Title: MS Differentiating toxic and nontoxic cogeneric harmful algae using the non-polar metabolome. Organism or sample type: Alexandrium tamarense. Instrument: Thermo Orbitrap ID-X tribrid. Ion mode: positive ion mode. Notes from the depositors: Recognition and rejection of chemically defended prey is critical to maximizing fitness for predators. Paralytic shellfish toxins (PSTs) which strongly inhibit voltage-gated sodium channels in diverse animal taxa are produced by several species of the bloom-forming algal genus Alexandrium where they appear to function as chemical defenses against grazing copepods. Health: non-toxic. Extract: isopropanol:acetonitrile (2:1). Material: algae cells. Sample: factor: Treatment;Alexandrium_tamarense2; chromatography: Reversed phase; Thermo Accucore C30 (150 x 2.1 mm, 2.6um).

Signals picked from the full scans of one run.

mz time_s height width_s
506.332 61 8.9e5 9
342.264 61 4.6e6 4
444.296 61 3.9e6 13
297.206 61 2.9e6 7
402.285 61 2.2e6 22
470.311 61 1.4e6 16
412.306 61 1.3e6 20
558.364 61 1.1e6 24
498.343 61 9.5e5 26
373.278 61 7.9e5 14
386.290 62 4.7e6 5
341.232 62 2.1e6 5
486.343 62 1.6e6 29
420.296 62 1.2e6 3
390.249 62 2.6e6 17
460.327 62 9.7e5 27
649.467 63 2.8e6 3
518.332 63 1.6e6 16
546.364 63 1.2e6 18
965.713 63 8.2e5 3
602.390 63 8.0e5 31
267.196 63 7.6e5 10
293.211 63 7.3e5 14
255.195 63 2.4e6 4
671.449 63 1.3e6 3
372.243 63 9.7e5 3
594.364 63 7.6e5 9
300.253 64 2.8e6 4
237.185 64 2.2e6 4
488.358 64 1.1e6 32
477.380 64 4.7e6 3
463.364 64 4.0e6 3
393.286 64 4.0e6 3
446.311 64 4.0e6 4
421.317 64 3.1e6 3
376.259 64 2.5e6 3
472.327 64 2.3e6 24
351.217 64 1.8e6 3
383.243 64 1.7e6 5
311.222 64 1.5e6 13
402.321 64 1.4e6 9
514.337 64 1.3e6 20
502.374 64 9.0e5 37
340.212 65 1.3e6 3
277.143 65 1.0e6 4
269.295 66 1.2e6 3
330.264 66 3.4e6 5
356.280 67 2.8e6 12
514.358 67 3.3e6 3
558.385 67 2.8e6 3
430.316 67 2.7e6 19
488.322 67 2.7e6 16
602.411 67 2.1e6 3
444.332 67 1.7e6 31
530.369 67 1.3e6 14
285.206 67 1.2e6 6
646.437 67 1.1e6 3
249.185 67 9.6e5 4
470.332 68 2.7e6 3
426.306 68 1.8e6 3
382.280 68 1.2e6 3
323.222 68 8.0e5 13
502.316 68 1.9e6 3
542.369 68 9.8e5 29
516.332 68 7.3e5 3
313.237 69 3.5e6 4
400.342 69 1.5e6 6
470.348 69 1.5e6 8
456.332 69 1.4e6 26
516.353 69 1.2e6 27
490.337 69 8.7e5 23
562.358 69 8.5e5 19
344.280 69 2.7e6 10
316.248 69 1.1e6 4
500.358 70 1.1e6 39
505.225 70 8.8e5 3
503.227 71 7.7e5 3
251.201 71 1.5e6 4
432.251 71 1.4e6 3
314.269 72 3.8e6 4
269.211 72 2.3e6 4
384.311 72 2.2e6 4
406.243 72 1.6e6 3
387.193 72 1.3e6 4
378.212 72 1.3e6 3
339.253 72 1.1e6 5
432.332 72 7.7e5 14
374.290 72 1.3e6 13
643.319 72 1.1e6 3
572.379 72 7.8e5 29
440.337 72 7.6e5 25
690.370 74 2.5e6 4
337.237 74 1.9e6 4
277.180 74 1.5e6 4
958.552 74 1.4e6 5
295.190 74 1.3e6 4
370.295 75 3.2e6 7
325.237 75 1.4e6 9
412.342 75 1.1e6 10
508.327 75 9.7e5 3
